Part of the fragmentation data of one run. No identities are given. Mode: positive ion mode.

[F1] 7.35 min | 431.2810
strong (>30%): 431.276
medium (5-30%): 109.101 172.990 186.065 187.147 189.162 199.021 205.090 226.949 241.096 270.147 275.119 311.292 312.299 313.071 327.870 341.182 368.256 386.129 390.235 396.337 413.206 419.782 428.731 428.760 429.106 429.262 429.322

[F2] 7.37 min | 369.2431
strong (>30%): 367.280 369.240
weak (<5%): 123.039 128.950 129.052 147.077 165.051 167.109 171.141 186.924 201.161 207.176 225.169 251.933 256.174 263.037 263.140 306.977 309.206 325.873 326.125 335.278 343.683 346.215 351.229 353.673 354.208 367.224

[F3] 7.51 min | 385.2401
strong (>30%): 257.152 298.191 385.235
medium (5-30%): 177.089 217.120 218.127 258.155 297.182 299.194 315.194 339.193
weak (<5%): 178.096 181.085 232.143 244.144 261.144 330.179 340.198 367.224

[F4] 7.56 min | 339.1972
strong (>30%): 339.193
medium (5-30%): 137.056 149.075 156.039 156.072 201.105 215.114 217.124 224.118 229.125 235.135 239.172 249.145 251.144 266.164 281.110 284.143 315.120 329.133 330.705 332.220 337.087 337.172
weak (<5%): 324.319

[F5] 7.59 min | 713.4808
strong (>30%): 369.240 370.244 713.472
medium (5-30%): 177.126 222.112 349.232 361.160 365.029 367.225 368.229 370.309 385.228 386.238 391.203 686.431
weak (<5%): 205.101 217.154 229.113 238.142 258.170 280.910 339.199 339.229 362.241 371.244 388.236 407.272 500.831

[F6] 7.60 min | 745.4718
strong (>30%): 385.236
medium (5-30%): 217.120 257.153 258.158 275.161 339.192 367.221 386.239
weak (<5%): 181.084 191.109 218.123 221.118 231.136 247.132 259.162 299.160 311.198 313.180 314.184 338.177 340.198 356.195 368.228 383.220 384.221 385.312 387.247

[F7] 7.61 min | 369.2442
strong (>30%): 369.240
medium (5-30%): 367.224
weak (<5%): 118.072 125.132 133.107 159.080 176.113 193.107 196.120 207.104 209.111 219.102 224.044 241.140 241.294 257.160 276.209 284.145 284.210 288.168 293.067 297.187 311.871 318.056 318.695 326.211 344.684 358.717

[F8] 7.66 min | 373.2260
strong (>30%): 261.147 304.168 324.183 364.217 373.223
medium (5-30%): 119.086 145.101 157.080 201.102 210.108 241.134 249.080 249.131 258.133 261.119 281.106 284.205 290.171 290.687 293.101 303.123 304.670 312.170 319.152 324.683 337.153 338.192 371.249

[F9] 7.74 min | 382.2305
strong (>30%): 219.099 259.130
medium (5-30%): 167.067 177.088 178.098 213.126 217.120 247.131 258.159 298.188 299.161 339.194 367.224
weak (<5%): 121.025 179.069 181.084 193.081 207.102 218.093 218.128 220.102 233.116 250.118 275.162 287.162 293.159 329.245 368.231

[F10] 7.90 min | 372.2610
strong (>30%): 159.115 370.241 372.259
medium (5-30%): 61.891 131.083 137.058 141.065 147.109 162.068 173.862 179.055 181.012 195.085 196.932 199.142 214.096 236.116 261.148 265.139 273.184 283.193 308.800 314.174 338.207 352.939 364.713 369.242 370.276

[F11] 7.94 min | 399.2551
strong (>30%): 271.167 312.206 329.208 353.207 399.250
medium (5-30%): 138.064 170.054 191.105 195.098 205.121 206.130 217.150 231.131 232.141 235.070 272.172 275.165 288.169 311.198 313.209 325.216 341.208 347.761 354.211 356.252 357.201 381.241 382.246

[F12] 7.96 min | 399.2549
strong (>30%): 312.203 353.209 354.206 399.249
medium (5-30%): 124.052 138.060 191.102 195.099 231.134 234.098 271.129 271.165 275.166 285.181 301.180 306.119 311.201 323.198 324.204 329.210 341.207 352.205 355.158 356.222 357.206 381.241 397.252 397.339

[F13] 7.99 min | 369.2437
strong (>30%): 367.224 369.240
weak (<5%): 134.842 145.102 152.028 183.112 208.122 210.102 214.088 223.151 225.168 233.131 236.122 237.132 239.144 244.872 259.174 268.239 273.145 278.177 286.798 299.197 311.189 311.674 325.212 332.663 342.197 353.244

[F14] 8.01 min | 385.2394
strong (>30%): 179.067 219.100 259.130 341.205 383.255 385.235
medium (5-30%): 121.028 133.062 167.070 178.096 180.072 209.116 213.125 217.118 218.126 220.103 221.113 253.155 258.159 260.134 275.159 298.186 299.162 300.205 367.223 368.228 368.263 369.242

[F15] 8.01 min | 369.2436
strong (>30%): 367.225 369.240
medium (5-30%): 105.072 123.087 124.989 178.094 189.124 216.925 219.090 257.150 268.158 297.225 303.870 341.233 345.956 346.078 354.253

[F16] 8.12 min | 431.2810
strong (>30%): 431.276
medium (5-30%): 213.160 226.951 347.262 363.252 375.310
weak (<5%): 107.048 135.117 144.095 154.020 157.001 161.026 207.104 223.130 233.155 274.189 276.174 299.167 300.880 311.298 337.289 341.178 363.308 367.234 386.236 400.190 405.210 422.854

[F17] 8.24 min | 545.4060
strong (>30%): 545.402
medium (5-30%): 109.066 157.100 193.011 217.124 231.063 235.068 239.064 246.147 263.095 277.915 292.111 305.270 337.176 351.244 404.213 410.838 418.283 435.275 439.133 448.197 489.485 498.491 500.493 511.299 511.808 523.363 530.005

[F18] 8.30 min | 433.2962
strong (>30%): 431.275 433.293
medium (5-30%): 122.988 127.150 138.048 141.020 152.954 226.949 254.073 274.149 283.116 291.682 339.141 349.141 363.258 369.241 375.125 415.281 416.289 424.370 431.166 431.214
weak (<5%): 123.118 214.163 252.113 285.226 348.232 387.182

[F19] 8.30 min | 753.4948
strong (>30%): 219.098 387.250 388.254
medium (5-30%): 167.067 177.089 180.071 194.088 195.096 207.101 215.143 220.111 231.166 246.116 251.172 259.131 261.113 265.155 348.128 354.245 366.255 369.240 370.245 385.228 389.259 415.799 670.464 679.238 753.487

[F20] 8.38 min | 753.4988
strong (>30%): 179.068 387.250 388.254
medium (5-30%): 219.098 259.132 369.236 389.257 753.489
weak (<5%): 160.088 177.089 178.095 180.073 215.133 221.113 243.140 251.125 273.135 297.192 299.198 353.251 359.192 367.108 390.258 411.242 415.093 484.307 497.345 689.778

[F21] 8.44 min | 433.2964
strong (>30%): 433.290
medium (5-30%): 150.066 157.000 158.967 165.026 177.087 211.139 219.105 222.907 226.953 234.153 269.078 283.166 297.095 299.198 363.255 369.242 386.239 387.143 389.237 391.219 392.219 430.222 431.275

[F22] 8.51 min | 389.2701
strong (>30%): 260.175 301.177 387.250
medium (5-30%): 166.096 179.067 180.072 209.109 215.140 218.127 219.100 219.137 220.103 220.141 221.141 249.143 258.155 259.131 261.135 261.177 271.164 272.169 273.181 277.176 289.180 292.162 300.167 302.180 371.256

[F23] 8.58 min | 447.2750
strong (>30%): 267.156 345.206 447.271
medium (5-30%): 107.088 145.045 147.116 163.114 201.093 221.113 231.054 235.132 263.095 268.164 269.160 289.091 290.755 314.848 318.187 329.173 347.216 355.220 367.219 399.199 400.265 436.231 441.125 445.238 445.291

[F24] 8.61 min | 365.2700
strong (>30%): 263.161 365.266
medium (5-30%): 111.085 148.093 149.094 180.074 180.109 195.102 207.110 207.133 219.103 219.807 221.146 222.156 223.163 228.999 235.131 249.148 250.186 251.176 264.165 275.158 277.219 300.883 320.264 347.259 348.257 349.233

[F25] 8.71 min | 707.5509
strong (>30%): 235.130 365.265
medium (5-30%): 236.135 366.270
weak (<5%): 157.108 177.121 179.073 182.902 184.078 185.127 191.116 194.130 228.072 237.142 253.138 262.098 263.088 263.169 266.174 355.299 362.917 367.271 368.247 368.281 369.235 372.266 411.440 523.222

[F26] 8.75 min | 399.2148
strong (>30%): 193.083 399.212
medium (5-30%): 101.000 110.030 143.110 149.139 165.093 195.052 206.094 211.142 219.138 228.123 233.116 257.103 258.905 267.109 272.176 273.162 299.199 323.189 329.249 361.164 363.233 379.219 397.259
weak (<5%): 132.106 181.103 397.274

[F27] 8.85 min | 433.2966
strong (>30%): 433.290
medium (5-30%): 158.964 177.164 226.954 227.951 235.127 300.881 310.881 313.117 323.188 365.267 387.243 431.265
weak (<5%): 119.049 129.067 150.091 222.124 228.950 234.163 305.041 331.231 335.183 362.921 369.247 413.304 430.282 430.315 431.176

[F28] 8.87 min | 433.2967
strong (>30%): 433.292
medium (5-30%): 158.963 226.951 431.275
weak (<5%): 133.101 138.983 205.067 211.064 247.987 267.784 269.245 301.146 302.235 307.888 327.186 335.256 359.208 359.257 364.224 365.266 368.757 377.229 384.297 401.234 409.319 430.315 431.782

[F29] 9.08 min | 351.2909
strong (>30%): 137.135 303.267 304.264
medium (5-30%): 101.078 109.101 111.112 123.010 125.127 138.062 153.129 168.085 173.139 181.122 212.237 245.196 259.204 277.149 282.319 293.284 302.256 305.250 320.271 331.302 334.281 338.214 349.172 349.200 349.277

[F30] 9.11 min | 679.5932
strong (>30%): 351.287 352.290
medium (5-30%): 149.131 165.123 196.132 205.155 210.134 217.080 277.146 303.266 311.190 311.762 334.280 336.263 340.278 340.855 351.136 353.296 365.900 379.214 394.773 413.234 437.300 506.271 556.843 575.315 642.418 676.601

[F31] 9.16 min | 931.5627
strong (>30%): 931.554
medium (5-30%): 125.058 158.962 160.085 161.058 164.048 177.060 191.072 229.118 241.034 243.140 261.099 285.140 289.145 295.141 315.198 328.260 395.185 395.256 408.220 411.212 430.261 447.215 450.268 573.297 865.931 880.771 929.531

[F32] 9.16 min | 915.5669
strong (>30%): 206.120 213.163 226.949 229.121 243.137 244.139 257.113 258.124 311.193 312.163 323.130 340.205 341.936 343.155 363.198 365.184 373.227 395.149 413.299 429.320 447.287 481.281 547.256 553.232 597.379 702.391 819.932 913.555

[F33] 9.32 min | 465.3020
strong (>30%): 391.221 432.298 433.303 465.298
medium (5-30%): 110.978 177.087 191.105 237.132 243.939 289.074 335.159 336.182 352.164 353.161 370.252 376.240 390.216 392.226 393.228 409.228 415.819 417.275 418.277 447.293 450.308
weak (<5%): 275.195 320.118 351.150

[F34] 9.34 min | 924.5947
strong (>30%): 481.270 922.011 923.015
medium (5-30%): 391.218 407.193 448.271 449.279 455.970 465.298 482.278 483.269 484.273 677.975 790.006 790.998 922.688
weak (<5%): 229.125 229.918 243.941 293.146 295.156 325.220 433.293 450.274 674.950 842.697 853.780 922.174

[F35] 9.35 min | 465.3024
strong (>30%): 391.222 432.298 465.298
medium (5-30%): 45.964 158.963 169.023 185.051 215.061 218.136 254.927 293.077 335.167 350.230 353.163 385.339 392.237 393.219 409.230 417.274 418.285 427.191 428.356 433.302 442.149 445.373 445.802 448.298 450.213

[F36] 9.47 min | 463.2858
strong (>30%): 463.282
medium (5-30%): 107.969 135.069 136.070 144.095 149.131 158.962 167.067 175.955 181.077 210.120 232.051 238.108 242.278 259.921 275.162 352.300 391.246 415.272 415.365 432.291 440.152 453.479 461.234 461.328
weak (<5%): 287.091 385.809 423.149

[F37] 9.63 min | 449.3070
strong (>30%): 392.231 393.237 449.301
medium (5-30%): 144.076 158.964 255.219 337.177 353.248 377.209 378.204 394.239 430.303
weak (<5%): 226.958 228.962 235.083 242.928 254.162 257.064 300.190 330.192 334.812 349.171 359.260 381.297 385.136 410.246 412.248 447.300

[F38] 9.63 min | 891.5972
strong (>30%): 465.276 466.281
medium (5-30%): 226.948 408.203 409.213 467.277 468.283
weak (<5%): 135.006 158.899 158.959 242.210 255.134 299.171 331.126 398.869 405.050 408.892 410.210 411.209 424.284 466.008 466.530 467.548 624.855 775.794 804.335 826.740 863.567

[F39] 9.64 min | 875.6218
strong (>30%): 392.231 449.302
medium (5-30%): 147.121 159.045 225.172 226.952 231.136 251.128 320.168 330.912 337.174 354.246 356.279 366.925 390.207 393.240 394.244 400.807 400.895 402.818 433.251 436.289 445.739 450.309 705.359 804.860 834.478 872.609

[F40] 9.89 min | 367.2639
strong (>30%): 367.260
medium (5-30%): 341.296
weak (<5%): 176.119 225.046 235.132 235.212 252.897 269.186 291.713 307.221 327.194 346.686 360.718 365.137

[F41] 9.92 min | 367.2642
strong (>30%): 367.260
medium (5-30%): 113.059 121.064 151.148 158.959 160.973 161.132 184.889 189.031 193.116 208.243 233.019 252.875 254.873 260.169 299.099 301.211 302.222 326.154 365.124 365.394
weak (<5%): 149.022 177.031 235.154

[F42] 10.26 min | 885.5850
strong (>30%): 413.266 494.567 495.297 496.301
medium (5-30%): 158.968 160.096 226.949 243.942 259.129 259.175 290.928 414.984 425.263 447.295 495.570 495.931 496.573 498.896 545.470 583.373 831.540 883.567 885.583
weak (<5%): 218.923 355.186 413.971 419.228 497.305

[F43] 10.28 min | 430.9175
strong (>30%): 226.952
medium (5-30%): 90.978 109.100 158.962 294.941 362.924 393.372 429.236
weak (<5%): 105.062 123.103 127.110 155.831 167.008 171.118 184.887 212.138 228.953 252.271 266.093 341.219 362.247 363.933 392.333 411.374 413.198 423.759 428.313 429.308

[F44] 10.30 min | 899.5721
strong (>30%): 899.562
medium (5-30%): 151.077 158.963 226.952 242.058 245.134 245.155 271.165 280.150 283.163 285.187 290.921 295.129 378.190 381.249 395.248 429.231 431.257 444.870 463.246 496.578 508.585 542.300 563.312 566.885 632.375 699.438 821.729

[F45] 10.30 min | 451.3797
strong (>30%): 179.018 276.951 310.825 325.152 351.166 382.824 401.206 408.221 413.265 448.846
medium (5-30%): 264.877 381.373 385.183

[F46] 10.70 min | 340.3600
strong (>30%): 340.356
medium (5-30%): 107.092 151.077 156.132 168.897 186.052 243.100 272.179 301.150 304.312 338.301 338.346
weak (<5%): 190.896 200.121 237.083 240.232 243.140 254.248 297.981 318.696 338.387

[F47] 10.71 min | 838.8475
strong (>30%): 226.950 702.858
medium (5-30%): 184.892 227.953 294.931 295.146 362.925 385.176 390.868 410.238 430.928 467.548 495.572 498.901 513.363 522.576 550.760 558.263 564.885 566.883 567.883 634.889 654.472 701.490 728.772 778.280 788.279 821.382

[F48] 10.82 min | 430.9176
strong (>30%): 226.952
medium (5-30%): 85.060 158.963 227.953 252.877 294.943 320.869 362.929 429.319
weak (<5%): 90.963 178.100 182.830 182.900 184.881 219.097 221.007 249.925 292.952 311.295 384.383 410.238 428.219 428.308 429.251

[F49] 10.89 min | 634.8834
strong (>30%): 158.965 226.952 294.939 362.926 430.915 498.908
medium (5-30%): 214.158 261.139 265.178 272.199 289.122 332.907 363.933 364.927 430.172 431.925 495.524 518.998 566.808 569.383 570.388 595.406 602.556 610.359 631.427 632.400 632.467 633.132

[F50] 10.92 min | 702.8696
strong (>30%): 226.952 430.914
medium (5-30%): 158.963 229.955 243.939 288.933 339.204 362.923 394.181 431.175 431.919 432.914 498.902 550.783 566.889 569.370 596.567 634.871 664.927 699.978 700.521
weak (<5%): 135.048 218.088 294.936 294.986 296.872 682.787 700.663

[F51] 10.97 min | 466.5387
strong (>30%): 466.534
medium (5-30%): 158.962 175.952 184.875 197.229 220.094 226.949 230.915 242.284 378.800 397.035 430.914 463.781
weak (<5%): 226.107

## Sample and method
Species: Cyanobacteria
Instrument: maXis
Preparation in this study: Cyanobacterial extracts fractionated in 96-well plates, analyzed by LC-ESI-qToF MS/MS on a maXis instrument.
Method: LC-ESI-qToF MS/MS, maXis
Title: Cyanobacteria
Repository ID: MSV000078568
